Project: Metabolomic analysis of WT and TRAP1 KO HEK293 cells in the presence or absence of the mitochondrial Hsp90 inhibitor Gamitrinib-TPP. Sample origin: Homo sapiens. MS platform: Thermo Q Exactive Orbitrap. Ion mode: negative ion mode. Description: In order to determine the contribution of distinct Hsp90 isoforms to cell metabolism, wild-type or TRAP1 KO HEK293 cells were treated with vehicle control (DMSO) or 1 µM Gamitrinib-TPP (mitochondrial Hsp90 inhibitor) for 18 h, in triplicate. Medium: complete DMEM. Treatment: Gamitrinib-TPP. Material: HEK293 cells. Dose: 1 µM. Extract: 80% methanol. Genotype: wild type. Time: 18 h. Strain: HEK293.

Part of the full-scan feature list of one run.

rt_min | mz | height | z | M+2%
8.68 | 663.117 | 3.7e4 | - | -
8.68 | 407.092 | 3.1e4 | - | -
8.68 | 423.069 | 2.7e4 | - | -
8.70 | 295.034 | 2.0e5 | - | -
8.70 | 227.961 | 8.4e4 | - | -
8.70 | 421.072 | 8.1e4 | - | -
8.70 | 164.012 | 7.5e4 | - | -
8.70 | 377.037 | 6.1e4 | - | -
8.70 | 408.090 | 5.6e4 | 1 | -
8.70 | 210.043 | 4.7e4 | - | -
8.70 | 424.067 | 4.7e4 | - | -
8.70 | 506.070 | 4.4e4 | - | -
8.70 | 559.117 | 4.2e4 | - | -
8.70 | 176.057 | 3.5e4 | - | -
8.70 | 248.973 | 3.4e4 | - | -
8.70 | 191.031 | 3.3e4 | - | -
8.70 | 166.009 | 3.2e4 | - | -
8.70 | 115.007 | 3.1e4 | - | -
8.72 | 361.063 | 3.7e5 | 1 | -
8.72 | 581.112 | 1.8e5 | 1 | -
8.72 | 224.023 | 1.5e5 | - | -
8.72 | 301.042 | 1.4e5 | - | -
8.72 | 512.088 | 1.3e5 | 1 | -
8.72 | 339.068 | 1.2e5 | - | -
8.72 | 446.058 | 9.8e4 | 1 | -
8.72 | 355.046 | 7.6e4 | - | -
8.72 | 141.011 | 7.1e4 | - | -
8.72 | 732.142 | 6.9e4 | - | -
8.72 | 202.029 | 6.1e4 | - | -
8.72 | 490.093 | 6.0e4 | 1 | -
8.72 | 82.030 | 5.8e4 | - | -
8.72 | 247.994 | 5.6e4 | - | -
8.72 | 597.085 | 4.9e4 | - | -
8.72 | 452.067 | 4.8e4 | - | -
8.72 | 139.040 | 4.5e4 | - | -
8.72 | 237.092 | 4.1e4 | - | -
8.72 | 122.033 | 3.8e4 | - | -
8.74 | 292.042 | 3.4e5 | - | -
8.74 | 128.074 | 2.1e5 | - | -
8.74 | 232.020 | 1.5e5 | - | -
8.74 | 128.043 | 1.4e5 | - | -
8.74 | 443.066 | 1.4e5 | - | -
8.74 | 226.012 | 1.2e5 | - | -
8.74 | 187.991 | 9.8e4 | - | -
8.74 | 208.029 | 9.0e4 | - | -
8.74 | 352.050 | 8.2e4 | - | -
8.74 | 437.049 | 6.2e4 | - | -
8.74 | 142.026 | 5.1e4 | - | -
8.74 | 488.043 | 4.9e4 | - | -
8.74 | 399.019 | 4.4e4 | - | -
8.74 | 594.093 | 4.2e4 | - | -
8.74 | 323.024 | 3.5e4 | - | -
8.74 | 588.076 | 3.3e4 | - | -
8.76 | 105.019 | 1.5e5 | - | -
8.76 | 211.042 | 1.4e5 | - | -
8.76 | 525.069 | 4.6e4 | - | -
8.76 | 278.026 | 3.9e4 | - | -
8.76 | 329.997 | 3.7e4 | - | -
8.76 | 168.078 | 3.6e4 | - | -
8.76 | 519.051 | 3.4e4 | - | -
8.76 | 210.026 | 3.0e4 | - | -
8.78 | 124.004 | 9.8e4 | - | -
8.78 | 202.988 | 8.6e4 | - | -
8.78 | 204.026 | 2.7e4 | - | -
8.80 | 303.000 | 5.2e4 | - | -
8.80 | 119.039 | 2.8e4 | - | -
8.82 | 185.994 | 3.0e5 | 1 | -
8.82 | 314.024 | 1.2e5 | - | -
8.82 | 272.013 | 5.2e4 | - | -
8.82 | 142.975 | 5.0e4 | - | -
8.82 | 434.053 | 4.6e4 | - | -
8.82 | 131.010 | 2.7e4 | - | -
8.85 | 150.017 | 3.4e5 | - | -
8.85 | 126.905 | 2.6e5 | - | -
8.85 | 196.023 | 1.0e5 | - | -
8.85 | 212.018 | 6.6e4 | - | -
8.85 | 139.051 | 5.5e4 | - | -
8.85 | 396.026 | 4.2e4 | - | -
8.85 | 450.030 | 3.8e4 | - | -
8.85 | 253.050 | 3.7e4 | - | -
8.85 | 303.997 | 3.2e4 | - | -
8.85 | 516.056 | 2.9e4 | - | -
8.87 | 105.019 | 1.7e5 | - | -
8.91 | 297.070 | 1.5e5 | - | -
8.91 | 141.011 | 6.5e4 | - | -
8.91 | 189.007 | 2.7e4 | - | -
8.93 | 220.945 | 3.5e4 | - | -
8.93 | 344.958 | 3.2e4 | - | -
8.93 | 352.105 | 2.7e4 | - | -
8.96 | 469.029 | 3.4e4 | - | -
8.98 | 187.072 | 3.4e5 | 1 | -
8.98 | 105.019 | 1.4e5 | - | -
8.98 | 463.012 | 6.1e4 | - | -
8.98 | 89.027 | 4.6e4 | - | -
8.98 | 192.959 | 3.2e4 | - | -
8.98 | 218.963 | 2.8e4 | - | -
9.00 | 141.022 | 7.5e4 | - | -
9.00 | 119.039 | 2.8e4 | - | -
9.02 | 155.009 | 3.8e4 | - | -
9.04 | 180.060 | 1.0e5 | - | -
9.04 | 124.004 | 9.4e4 | - | -
9.04 | 218.033 | 5.7e4 | - | -
9.04 | 285.026 | 5.0e4 | - | -
9.04 | 185.057 | 3.8e4 | - | -
9.04 | 254.949 | 3.4e4 | - | -
9.04 | 152.047 | 3.1e4 | - | -
9.06 | 203.023 | 3.0e5 | - | -
9.06 | 161.046 | 2.5e5 | - | -
9.06 | 180.034 | 1.3e5 | - | -
9.06 | 153.017 | 8.2e4 | - | -
9.06 | 141.011 | 7.8e4 | - | -
9.06 | 171.027 | 5.4e4 | - | -
9.08 | 144.030 | 2.0e5 | - | -
9.08 | 146.040 | 1.3e5 | - | -
9.08 | 261.059 | 9.2e4 | - | -
9.08 | 168.028 | 7.0e4 | - | -
9.08 | 149.045 | 6.2e4 | - | -
9.08 | 250.031 | 4.4e4 | - | -
9.08 | 269.013 | 3.2e4 | - | -
9.08 | 343.062 | 3.1e4 | - | -
9.08 | 370.061 | 3.0e4 | - | -
9.08 | 359.015 | 2.9e4 | - | -
9.08 | 133.052 | 2.7e4 | - | -
9.11 | 147.043 | 8.7e4 | - | -
9.11 | 310.052 | 8.3e4 | - | -
9.11 | 367.105 | 7.8e4 | - | -
9.11 | 146.051 | 6.6e4 | - | -
9.11 | 146.054 | 5.5e4 | - | -
9.11 | 146.092 | 4.9e4 | - | -
9.11 | 288.058 | 3.3e4 | - | -
9.11 | 392.055 | 3.1e4 | - | -
9.11 | 114.028 | 2.8e4 | - | -
9.13 | 143.035 | 2.4e5 | - | -
9.13 | 220.119 | 1.8e5 | 1 | -
9.13 | 231.023 | 1.7e5 | - | -
9.13 | 204.004 | 7.5e4 | - | -
9.13 | 220.996 | 3.9e4 | - | -
9.15 | 74.025 | 3.6e5 | - | -
9.15 | 320.011 | 2.4e5 | - | -
9.15 | 71.014 | 1.6e5 | - | -
9.15 | 278.125 | 1.5e5 | - | -
9.15 | 315.081 | 1.2e5 | - | -
9.15 | 239.077 | 1.0e5 | - | -
9.15 | 276.054 | 9.4e4 | - | -
9.15 | 104.035 | 8.9e4 | - | -
9.15 | 293.099 | 3.7e4 | - | -
9.15 | 70.030 | 3.5e4 | - | -
9.15 | 366.109 | 3.3e4 | - | -
9.15 | 155.010 | 3.2e4 | - | -
9.17 | 202.026 | 2.4e5 | - | -
9.17 | 203.067 | 1.4e5 | - | -
9.17 | 349.102 | 1.3e5 | 1 | -
9.17 | 176.002 | 9.6e4 | - | -
9.17 | 225.062 | 3.4e4 | - | -
9.19 | 360.130 | 3.4e5 | 1 | -
9.19 | 146.082 | 9.0e4 | - | -
9.19 | 202.049 | 7.9e4 | - | -
9.19 | 256.094 | 6.9e4 | - | -
9.19 | 448.058 | 5.9e4 | - | -
9.19 | 182.071 | 5.8e4 | - | -
9.19 | 431.105 | 4.6e4 | - | -
9.19 | 426.063 | 3.9e4 | - | -
9.19 | 156.912 | 3.7e4 | - | -
9.19 | 365.135 | 3.1e4 | - | -
9.19 | 508.064 | 3.0e4 | - | -
9.21 | 405.104 | 1.2e5 | 1 | -
9.21 | 366.055 | 1.1e5 | - | -
9.21 | 238.025 | 1.0e5 | - | -
9.21 | 278.044 | 1.0e5 | - | -
9.21 | 163.040 | 8.8e4 | - | -
9.21 | 404.082 | 6.9e4 | - | -
9.21 | 420.059 | 5.8e4 | - | -
9.21 | 338.056 | 4.8e4 | - | -
9.21 | 282.034 | 4.4e4 | - | -
9.21 | 300.025 | 3.9e4 | - | -
9.21 | 304.090 | 3.4e4 | - | -
9.21 | 84.045 | 3.3e4 | - | -
9.21 | 486.085 | 3.2e4 | - | -
9.21 | 320.028 | 3.2e4 | - | -
9.21 | 341.172 | 2.7e4 | - | -
9.23 | 344.073 | 2.9e5 | 1 | -
9.23 | 383.123 | 2.6e5 | 1 | -
9.23 | 322.078 | 9.5e4 | - | -
9.23 | 360.047 | 6.7e4 | - | -
9.23 | 248.054 | 6.1e4 | - | -
9.23 | 399.096 | 4.6e4 | - | -
9.23 | 361.007 | 3.9e4 | - | -
9.23 | 421.078 | 3.8e4 | - | -
9.23 | 146.036 | 3.3e4 | - | -
9.23 | 487.108 | 3.2e4 | - | -
9.23 | 240.022 | 3.1e4 | - | -
9.25 | 284.052 | 1.3e5 | 1 | -
9.25 | 426.076 | 9.6e4 | - | -
9.25 | 265.044 | 5.3e4 | - | -
9.25 | 382.029 | 4.3e4 | - | -
9.25 | 360.094 | 3.1e4 | - | -
9.25 | 180.077 | 2.9e4 | - | -
9.27 | 137.036 | 2.6e5 | - | -
9.27 | 187.010 | 1.3e5 | - | -
9.27 | 135.045 | 1.3e5 | - | -
9.27 | 180.060 | 1.1e5 | - | -
9.27 | 140.010 | 3.4e4 | - | -
9.27 | 171.078 | 3.3e4 | - | -
9.27 | 226.083 | 2.9e4 | - | -
9.29 | 189.041 | 3.2e5 | - | -
9.29 | 124.991 | 1.6e5 | - | -
9.29 | 354.032 | 7.9e4 | - | -
9.29 | 174.993 | 7.7e4 | - | -
9.32 | 324.044 | 3.0e4 | - | -
9.36 | 155.046 | 1.9e5 | - | -
9.36 | 239.040 | 1.2e5 | - | -
9.36 | 97.004 | 3.5e4 | - | -
9.38 | 321.043 | 4.5e4 | - | -
9.40 | 135.045 | 1.2e5 | - | -
9.40 | 233.078 | 4.4e4 | - | -
9.40 | 529.038 | 3.8e4 | - | -
9.40 | 132.067 | 3.2e4 | - | -
9.40 | 362.146 | 2.7e4 | - | -
9.43 | 284.030 | 5.5e4 | - | -
9.43 | 230.103 | 3.2e4 | - | -
9.45 | 365.032 | 1.6e5 | - | -
9.45 | 274.037 | 6.5e4 | - | -
9.45 | 310.902 | 3.7e4 | - | -
9.47 | 192.034 | 3.8e5 | 1 | -
9.47 | 178.072 | 9.6e4 | - | -
9.47 | 157.026 | 9.2e4 | - | -
9.47 | 174.962 | 5.2e4 | - | -
9.47 | 220.945 | 4.4e4 | - | -
9.49 | 168.078 | 8.3e4 | - | -
9.49 | 233.978 | 5.6e4 | - | -
9.49 | 180.088 | 4.1e4 | - | -
9.49 | 236.953 | 3.4e4 | - | -
9.49 | 302.948 | 2.7e4 | - | -
9.51 | 235.954 | 2.5e5 | - | -
9.51 | 232.925 | 2.4e5 | - | -
9.51 | 244.067 | 1.8e5 | - | -
9.51 | 241.093 | 1.4e5 | - | -
9.51 | 254.961 | 1.4e5 | - | -
9.51 | 313.931 | 6.1e4 | - | -
9.51 | 374.113 | 3.1e4 | - | -
9.51 | 314.928 | 3.0e4 | - | -
9.51 | 371.137 | 3.0e4 | - | -
9.51 | 340.924 | 2.8e4 | - | -
9.54 | 173.957 | 3.0e5 | - | -
9.54 | 143.991 | 1.2e5 | - | -
9.54 | 102.056 | 1.1e5 | - | -
9.54 | 204.971 | 1.0e5 | - | -
9.54 | 145.062 | 9.5e4 | - | -
9.54 | 118.970 | 8.6e4 | - | -
9.54 | 285.046 | 7.5e4 | - | -
9.54 | 336.964 | 4.5e4 | - | -
9.54 | 216.046 | 4.3e4 | - | -
9.54 | 233.924 | 3.8e4 | - | -
9.54 | 218.963 | 3.7e4 | - | -
9.54 | 184.059 | 3.0e4 | - | -
9.56 | 173.093 | 1.5e5 | - | -
9.56 | 214.049 | 1.2e5 | - | -
9.56 | 447.035 | 1.2e5 | - | -
9.56 | 173.057 | 8.2e4 | - | -
9.56 | 344.958 | 4.4e4 | - | -
9.56 | 278.987 | 4.3e4 | - | -
9.56 | 246.110 | 4.2e4 | - | -
9.56 | 168.030 | 3.4e4 | - | -
9.56 | 323.096 | 2.9e4 | - | -
9.56 | 224.078 | 2.7e4 | - | -
9.58 | 99.006 | 3.0e5 | - | -
9.58 | 154.947 | 2.5e5 | - | -
9.58 | 210.932 | 2.3e5 | - | -
9.58 | 246.981 | 1.9e5 | - | -
9.58 | 181.010 | 1.7e5 | - | -
9.58 | 209.934 | 6.4e4 | - | -
9.58 | 336.899 | 3.4e4 | - | -
9.58 | 155.947 | 3.2e4 | - | -
9.60 | 174.955 | 2.1e5 | - | -
9.60 | 194.906 | 1.4e5 | - | -
9.60 | 286.912 | 9.6e4 | - | -
9.60 | 292.946 | 5.9e4 | - | -
9.60 | 142.996 | 4.2e4 | - | -
9.60 | 288.909 | 4.0e4 | - | -
9.60 | 545.014 | 2.7e4 | - | -
9.60 | 234.922 | 2.7e4 | - | -
9.60 | 236.060 | 2.7e4 | - | -
9.62 | 262.955 | 7.3e4 | - | -
9.62 | 205.083 | 5.2e4 | - | -
9.65 | 286.974 | 6.5e4 | - | -
9.67 | 152.996 | 4.4e4 | - | -
9.69 | 206.067 | 5.3e4 | - | -
9.69 | 372.097 | 3.2e4 | - | -
9.69 | 155.009 | 2.9e4 | - | -
9.71 | 222.135 | 1.0e5 | - | -
9.71 | 469.030 | 6.2e4 | - | -
9.71 | 369.121 | 3.5e4 | - | -
9.71 | 98.044 | 3.0e4 | - | -
9.71 | 358.946 | 2.9e4 | - | -
9.73 | 381.009 | 1.0e5 | - | -
9.73 | 119.031 | 3.8e4 | - | -
9.73 | 492.990 | 3.1e4 | - | -
9.76 | 187.098 | 3.0e5 | 1 | -
9.76 | 263.013 | 1.8e5 | - | -
9.76 | 366.034 | 3.6e4 | - | -
9.78 | 181.029 | 3.0e5 | - | -
9.78 | 299.006 | 1.8e5 | - | -
9.78 | 175.072 | 1.4e5 | - | -
9.78 | 135.045 | 1.4e5 | - | -
9.78 | 328.984 | 9.6e4 | - | -
9.78 | 307.084 | 8.5e4 | - | -
9.78 | 224.023 | 8.0e4 | - | -
9.78 | 427.019 | 4.9e4 | - | -
9.78 | 360.990 | 4.6e4 | - | -
9.78 | 280.979 | 3.9e4 | - | -
9.80 | 105.019 | 2.9e5 | - | -
9.80 | 387.026 | 2.1e5 | - | -
9.80 | 383.114 | 2.0e5 | 1 | -
9.80 | 124.004 | 1.0e5 | - | -
9.80 | 141.011 | 8.1e4 | - | -
9.80 | 368.977 | 4.2e4 | - | -
9.80 | 369.099 | 3.8e4 | - | -
9.80 | 465.117 | 3.2e4 | - | -
9.80 | 485.003 | 3.0e4 | - | -
9.80 | 448.037 | 2.9e4 | - | -
9.80 | 118.030 | 2.7e4 | - | -
9.82 | 403.071 | 5.7e4 | - | -
9.82 | 165.042 | 5.3e4 | - | -
9.82 | 166.054 | 4.6e4 | - | -
9.82 | 162.031 | 3.6e4 | - | -
9.82 | 141.025 | 3.4e4 | - | -
9.82 | 426.961 | 2.7e4 | - | -
9.82 | 306.088 | 2.6e4 | - | -
9.84 | 153.017 | 1.9e5 | - | -
9.84 | 252.066 | 7.7e4 | - | -
9.84 | 343.050 | 4.3e4 | - | -
9.84 | 232.094 | 3.1e4 | - | -
9.84 | 443.010 | 2.9e4 | - | -
9.84 | 185.155 | 2.8e4 | - | -
9.84 | 196.029 | 2.7e4 | - | -
9.86 | 246.042 | 1.5e5 | - | -
9.86 | 345.016 | 1.3e5 | - | -
9.86 | 238.994 | 1.1e5 | - | -
9.86 | 410.988 | 6.2e4 | - | -
9.86 | 328.045 | 5.7e4 | - | -
9.86 | 198.976 | 4.5e4 | - | -
9.86 | 291.008 | 3.6e4 | - | -
9.86 | 131.986 | 3.4e4 | - | -
9.86 | 166.034 | 3.0e4 | - | -
9.86 | 247.063 | 2.9e4 | - | -
9.86 | 388.030 | 2.7e4 | - | -
9.89 | 116.973 | 2.5e5 | - | -
9.89 | 320.997 | 1.4e5 | - | -
9.89 | 321.068 | 1.0e5 | - | -
9.89 | 403.000 | 7.4e4 | - | -
9.89 | 449.109 | 5.5e4 | - | -
9.89 | 243.049 | 4.2e4 | - | -
9.89 | 283.041 | 2.9e4 | - | -
9.89 | 155.021 | 2.7e4 | - | -
9.89 | 282.958 | 2.6e4 | - | -
9.91 | 261.059 | 3.3e5 | 1 | -
9.91 | 243.055 | 1.8e5 | - | -
9.91 | 171.027 | 1.2e5 | - | -
9.91 | 211.040 | 6.5e4 | - | -
9.91 | 258.982 | 5.1e4 | - | -
9.91 | 221.012 | 4.2e4 | - | -
9.91 | 215.050 | 3.4e4 | - | -
9.91 | 214.948 | 3.2e4 | - | -
9.93 | 337.054 | 9.0e4 | - | -
9.93 | 209.004 | 5.6e4 | - | -
9.93 | 215.019 | 5.2e4 | - | -
9.93 | 425.053 | 5.2e4 | - | -
9.93 | 235.020 | 4.5e4 | - | -
9.93 | 129.970 | 2.7e4 | - | -
9.95 | 285.083 | 2.2e5 | - | -
9.95 | 215.022 | 1.7e5 | - | -
9.95 | 143.021 | 1.1e5 | - | -
9.95 | 178.973 | 8.4e4 | - | -
9.95 | 343.062 | 5.4e4 | - | -
9.95 | 215.116 | 4.4e4 | - | -
9.95 | 299.098 | 4.1e4 | - | -
9.95 | 359.036 | 3.4e4 | - | -
9.97 | 116.929 | 1.4e5 | - | -
9.97 | 403.083 | 1.2e5 | - | -
9.97 | 402.108 | 1.0e5 | - | -
9.97 | 234.976 | 9.0e4 | - | -
9.97 | 215.047 | 7.0e4 | - | -
9.97 | 261.047 | 6.5e4 | - | -
9.97 | 244.056 | 6.2e4 | - | -
9.97 | 217.019 | 4.5e4 | - | -
9.97 | 141.025 | 3.7e4 | - | -
9.97 | 132.946 | 3.3e4 | - | -
9.97 | 419.057 | 3.1e4 | - | -
9.99 | 222.044 | 2.0e5 | - | -
9.99 | 179.064 | 1.9e5 | - | -
9.99 | 201.038 | 1.3e5 | - | -
9.99 | 277.033 | 1.2e5 | - | -
9.99 | 215.041 | 1.2e5 | - | -
9.99 | 219.034 | 1.1e5 | - | -
9.99 | 89.027 | 1.0e5 | - | -
9.99 | 119.039 | 6.5e4 | - | -
9.99 | 226.065 | 5.6e4 | - | -
9.99 | 239.023 | 5.2e4 | - | -
9.99 | 311.169 | 4.2e4 | - | -
9.99 | 202.030 | 4.0e4 | - | -
